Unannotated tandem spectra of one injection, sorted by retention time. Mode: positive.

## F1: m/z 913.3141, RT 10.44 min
913.317 (100); 894.860 (45); 591.532 (42); 609.869 (24); 608.857 (22); 610.870 (18); 611.878 (15); 264.269 (9); 614.623 (9); 625.520 (9); 592.535 (9); 612.888 (8); 603.531 (7); 627.533 (7); 599.503 (7); 601.518 (6); 895.778 (6); 630.614 (5); 613.513 (5); 613.889 (5); 577.523 (4); 895.847 (4)

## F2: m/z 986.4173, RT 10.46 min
986.408 (100); 102.129 (13); 88.112 (11); 830.730 (6); 100.115 (6); 116.145 (6); 88.077 (5); 88.118 (3); 101.112 (2); 114.085 (2); 103.132 (1); 101.121 (1)

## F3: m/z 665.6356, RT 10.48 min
370.356 (100); 369.352 (68); 368.339 (10); 367.336 (7)

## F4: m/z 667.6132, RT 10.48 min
370.354 (100); 667.613 (98); 371.358 (91); 372.363 (44); 369.346 (37); 650.595 (6); 368.342 (6); 367.346 (6); 162.135 (5); 243.205 (4)

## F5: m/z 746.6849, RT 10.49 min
746.678 (100); 100.114 (24); 184.076 (14); 74.099 (10); 369.359 (7); 184.065 (5); 729.552 (3); 605.535 (2); 102.129 (2); 83.086 (2); 317.171 (1); 133.089 (1); 729.536 (1)

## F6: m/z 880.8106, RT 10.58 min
880.814 (100); 580.528 (20); 579.525 (18); 606.544 (15); 581.531 (14); 578.519 (10); 607.550 (9); 605.542 (9); 577.517 (4); 604.535 (3); 582.543 (3); 583.550 (2); 576.506 (1); 863.795 (1); 551.501 (1); 608.565 (1); 603.536 (1)

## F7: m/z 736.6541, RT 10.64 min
736.662 (100); 88.077 (35); 88.114 (14); 116.144 (2)

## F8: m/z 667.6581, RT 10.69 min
370.355 (100); 369.351 (80)

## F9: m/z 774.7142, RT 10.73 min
774.707 (100); 100.112 (30); 345.213 (5); 370.353 (5); 184.073 (4); 346.217 (4); 369.369 (2)

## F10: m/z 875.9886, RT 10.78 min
576.507 (100); 578.522 (87); 602.523 (85); 575.506 (46); 601.513 (41); 577.516 (39); 858.761 (14); 604.539 (13); 858.869 (8); 603.533 (7); 858.790 (4); 590.550 (4)

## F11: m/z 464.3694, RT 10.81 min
464.370 (100); 74.099 (62); 343.014 (23); 447.095 (15); 341.019 (11); 100.114 (4); 127.085 (4); 447.131 (3); 431.083 (3); 429.093 (3); 380.175 (3)

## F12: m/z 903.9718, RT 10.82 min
604.537 (100); 603.534 (54); 606.552 (18); 602.522 (18); 605.547 (13); 601.518 (9); 886.796 (9); 630.558 (9); 578.517 (6)

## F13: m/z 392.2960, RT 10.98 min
149.023 (100); 150.026 (60); 167.034 (14); 168.037 (8); 280.162 (7)

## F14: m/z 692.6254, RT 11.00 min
369.352 (100); 692.630 (48); 370.354 (19); 371.359 (15)

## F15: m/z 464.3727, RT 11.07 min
464.378 (100); 74.098 (92); 343.014 (22); 447.121 (9); 223.055 (7); 88.114 (7); 431.081 (6); 102.130 (6); 363.198 (4); 341.026 (4)

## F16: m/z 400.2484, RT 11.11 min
88.113 (100); 400.252 (64); 88.078 (19); 74.097 (9); 317.123 (6)

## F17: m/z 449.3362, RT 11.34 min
449.339 (100); 59.063 (61); 350.339 (10); 350.182 (9); 88.113 (8); 366.217 (7); 407.186 (6); 328.949 (5); 366.233 (5); 366.179 (4); 354.931 (4); 432.325 (3); 389.036 (3); 84.080 (2)

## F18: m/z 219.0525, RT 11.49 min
98.976 (100); 159.032 (33); 158.997 (23); 54.989 (7); 219.050 (5); 200.926 (5)

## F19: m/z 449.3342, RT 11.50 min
449.333 (100); 59.063 (46); 362.237 (4); 405.030 (4); 100.113 (4); 84.084 (3); 350.333 (3); 388.963 (3); 391.199 (2); 364.202 (2); 348.143 (2); 329.000 (2)

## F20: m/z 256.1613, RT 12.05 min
239.140 (100); 163.075 (63); 127.087 (35); 154.977 (28); 105.034 (27); 214.155 (21); 195.954 (18); 113.951 (18); 85.042 (10); 84.082 (9); 133.086 (8); 197.090 (7); 135.968 (5); 89.062 (5); 59.052 (5)

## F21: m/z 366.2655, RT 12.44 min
279.093 (100); 88.113 (61); 201.046 (9); 223.107 (5)

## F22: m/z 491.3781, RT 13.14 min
100.113 (100); 101.116 (33); 83.087 (10); 392.284 (5)

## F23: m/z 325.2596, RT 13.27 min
88.113 (100); 325.261 (79); 238.155 (18); 223.109 (16); 264.989 (14); 242.187 (12); 283.176 (10); 224.100 (9); 127.087 (8); 84.083 (7); 181.061 (7); 224.139 (7); 196.144 (7); 208.171 (7); 283.158 (6); 224.177 (6); 266.154 (5); 139.013 (5); 220.968 (4)

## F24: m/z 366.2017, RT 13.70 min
279.094 (100); 88.113 (45); 366.200 (37); 201.046 (13); 223.107 (4)

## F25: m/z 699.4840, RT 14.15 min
699.493 (100); 601.516 (25); 579.534 (19); 639.160 (1)

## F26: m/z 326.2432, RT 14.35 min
88.114 (100); 326.248 (87); 309.227 (24); 239.145 (17); 100.113 (9); 265.990 (8); 181.014 (8); 265.954 (7); 284.159 (6); 266.980 (6); 309.161 (6); 89.117 (6); 88.077 (5); 309.184 (4)

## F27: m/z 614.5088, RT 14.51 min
614.515 (100); 100.113 (23); 579.372 (8); 563.342 (7); 281.016 (5); 597.383 (3); 549.326 (2); 252.985 (2); 597.447 (2); 295.031 (2); 579.538 (2); 267.001 (2); 309.048 (2); 83.087 (1)

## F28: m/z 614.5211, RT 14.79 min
614.516 (100); 100.113 (25); 579.373 (11); 563.343 (9); 281.013 (8); 252.985 (3); 549.324 (3); 597.394 (3); 309.044 (2); 597.465 (2); 295.031 (2); 579.537 (2); 551.304 (2); 612.550 (2); 266.993 (1); 83.087 (1); 555.167 (1); 597.367 (1); 521.257 (1); 267.007 (1); 309.091 (1)

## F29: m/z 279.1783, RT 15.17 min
98.976 (100); 149.023 (82); 159.032 (68); 158.996 (54); 201.046 (43); 219.053 (22); 219.090 (17); 205.085 (10); 88.113 (9); 158.011 (5)

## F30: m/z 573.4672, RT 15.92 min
573.466 (100); 59.064 (26); 513.156 (3); 490.291 (2); 415.277 (2); 455.229 (1); 252.990 (1)

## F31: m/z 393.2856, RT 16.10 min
149.023 (100); 150.026 (96); 151.028 (64); 332.952 (16); 315.927 (14); 168.035 (13); 167.034 (13); 297.918 (11); 272.949 (10); 169.037 (9); 333.022 (8); 281.164 (8); 280.163 (6); 310.151 (5); 100.113 (5); 71.087 (5); 315.015 (5); 287.896 (5)

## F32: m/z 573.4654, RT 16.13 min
573.464 (100); 59.063 (26); 415.278 (6); 513.188 (4); 538.312 (4); 356.298 (2); 513.205 (2); 513.236 (2); 453.180 (2); 455.222 (2); 555.202 (2); 413.271 (2); 522.293 (2); 513.170 (2); 495.222 (2); 474.377 (2); 227.190 (1); 222.909 (1); 513.272 (1); 183.109 (1)

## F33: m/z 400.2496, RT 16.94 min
88.114 (100); 400.249 (51); 88.077 (11); 339.970 (7); 74.099 (7); 383.281 (4)

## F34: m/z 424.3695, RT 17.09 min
325.289 (100); 88.113 (77); 337.221 (75); 364.107 (68); 407.342 (67); 325.180 (66); 320.036 (60); 262.983 (59); 364.139 (59); 239.149 (53); 208.171 (51); 102.127 (49); 407.323 (49); 100.114 (45); 341.181 (41); 259.975 (39); 337.195 (39); 383.084 (35); 167.036 (34); 277.988 (33); 339.156 (33); 84.083 (30)

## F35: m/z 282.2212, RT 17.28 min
180.978 (100); 162.006 (65); 88.114 (31); 223.106 (29); 222.065 (19); 240.165 (18); 181.061 (17); 199.142 (17); 101.949 (16); 102.969 (14); 240.141 (14); 223.141 (14); 222.004 (13); 181.097 (12); 84.082 (11); 265.131 (11); 265.167 (11); 265.197 (11); 127.088 (10); 198.121 (9); 139.013 (8); 241.035 (8)

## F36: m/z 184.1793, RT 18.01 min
82.999 (100); 101.011 (41); 124.023 (35); 143.054 (33); 101.106 (21); 84.085 (11); 143.019 (11); 125.109 (11); 142.102 (10); 101.952 (8); 83.049 (8); 111.007 (7)

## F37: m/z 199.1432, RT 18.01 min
199.145 (100); 157.971 (53); 98.978 (45); 180.978 (42); 157.099 (18); 158.012 (18); 138.965 (17); 97.993 (15); 100.115 (10); 98.962 (10); 129.099 (10); 127.090 (9); 96.998 (8); 140.040 (7); 71.951 (7); 84.086 (6); 56.968 (5); 116.950 (5)

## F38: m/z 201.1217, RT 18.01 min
98.977 (100); 201.124 (70); 99.982 (51); 159.968 (47); 140.002 (37); 160.034 (36); 159.114 (26); 100.115 (16); 159.997 (16); 54.987 (9); 117.027 (4)

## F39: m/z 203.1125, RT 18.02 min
82.999 (100); 143.055 (97); 101.009 (65); 203.114 (40); 143.022 (30); 102.963 (13); 101.947 (11); 161.097 (10); 110.997 (8); 173.106 (8); 162.001 (7); 128.950 (5); 128.959 (5); 84.011 (4); 185.041 (4); 101.974 (4)

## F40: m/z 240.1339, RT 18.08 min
240.135 (100); 127.087 (53); 85.042 (30); 198.126 (13); 180.980 (10); 223.116 (9); 198.087 (6); 158.013 (4); 98.979 (3); 157.975 (3); 195.126 (3); 149.023 (3); 111.055 (3); 85.086 (2); 177.057 (2)

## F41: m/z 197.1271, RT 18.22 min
113.036 (100); 155.083 (62); 155.974 (33); 155.114 (25); 180.101 (13); 137.904 (12); 152.932 (10); 138.019 (9); 127.067 (7); 114.948 (6); 55.057 (6); 141.097 (5); 137.111 (5)

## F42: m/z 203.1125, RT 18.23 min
83.000 (100); 143.054 (78); 101.010 (50); 143.018 (38); 119.027 (8); 102.955 (8); 98.976 (5); 162.012 (5); 101.947 (4)

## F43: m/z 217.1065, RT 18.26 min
98.976 (100); 158.012 (72); 217.109 (52); 157.017 (32); 158.944 (24); 182.090 (23); 118.084 (22); 173.079 (13); 145.084 (10); 155.069 (9); 54.988 (9); 114.920 (8); 88.113 (8); 184.107 (7); 97.991 (6); 83.048 (6); 175.981 (5); 59.062 (5); 156.932 (5); 145.097 (4)

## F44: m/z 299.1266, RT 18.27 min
187.002 (100); 130.939 (87); 243.069 (46); 216.947 (18); 96.948 (17); 257.967 (15); 153.009 (15); 280.923 (14); 196.915 (13); 194.920 (13); 152.917 (10); 240.985 (9); 136.919 (8); 100.112 (8); 238.914 (8); 236.929 (8); 198.128 (7); 57.073 (7); 254.968 (6); 254.182 (6); 59.063 (6); 156.071 (6)

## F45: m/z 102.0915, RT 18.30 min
60.048 (100); 102.093 (90); 60.085 (19); 58.067 (9); 74.099 (5)

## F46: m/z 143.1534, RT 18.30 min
143.155 (100); 101.109 (16); 84.082 (11); 59.064 (11); 102.094 (7); 60.047 (1); 82.999 (1); 60.085 (1)

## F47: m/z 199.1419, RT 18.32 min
98.977 (100); 199.144 (96); 158.014 (77); 157.975 (63); 157.097 (41); 140.005 (24); 116.949 (20); 138.970 (19); 98.960 (18); 97.996 (18); 57.938 (16); 181.030 (14); 140.036 (12); 181.016 (12); 113.985 (12); 181.113 (10); 180.977 (10); 115.085 (7); 99.015 (6); 116.074 (6); 115.045 (6); 181.053 (5)

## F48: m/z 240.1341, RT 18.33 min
240.135 (100); 127.088 (52); 85.041 (21); 180.975 (11); 149.024 (6); 223.118 (6); 198.094 (6); 84.083 (5); 156.047 (5); 198.123 (3); 157.973 (2); 156.071 (2); 73.035 (2); 98.975 (2); 138.970 (2); 88.122 (2); 198.158 (2)

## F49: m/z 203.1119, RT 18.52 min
83.000 (100); 101.009 (81); 143.056 (74); 143.019 (16); 203.111 (16); 102.968 (14); 102.954 (10); 143.028 (8); 101.948 (7); 100.978 (6); 142.976 (5); 98.976 (4)

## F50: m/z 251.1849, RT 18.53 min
149.021 (100); 251.187 (43); 175.135 (16); 209.135 (12); 191.018 (8); 121.030 (8); 177.057 (7); 59.051 (5); 167.056 (5); 209.183 (5); 101.106 (4)

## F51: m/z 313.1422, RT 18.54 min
149.022 (100); 91.055 (78); 313.142 (40); 205.088 (30); 228.902 (11); 239.072 (10); 270.906 (5)

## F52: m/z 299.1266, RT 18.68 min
187.001 (100); 130.938 (71); 299.128 (58); 243.064 (41); 216.949 (14); 257.971 (14); 96.952 (12); 198.124 (12); 180.978 (10); 194.924 (9); 196.920 (9); 212.137 (9); 256.962 (9); 236.938 (8); 153.013 (8); 156.106 (7); 158.992 (7); 210.889 (6); 152.915 (6); 280.929 (5); 57.076 (5); 236.970 (5)

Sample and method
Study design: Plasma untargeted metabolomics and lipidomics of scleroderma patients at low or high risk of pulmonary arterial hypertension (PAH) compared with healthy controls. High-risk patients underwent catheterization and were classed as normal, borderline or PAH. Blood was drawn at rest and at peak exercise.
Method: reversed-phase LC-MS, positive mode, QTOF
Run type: pooled QC
Project: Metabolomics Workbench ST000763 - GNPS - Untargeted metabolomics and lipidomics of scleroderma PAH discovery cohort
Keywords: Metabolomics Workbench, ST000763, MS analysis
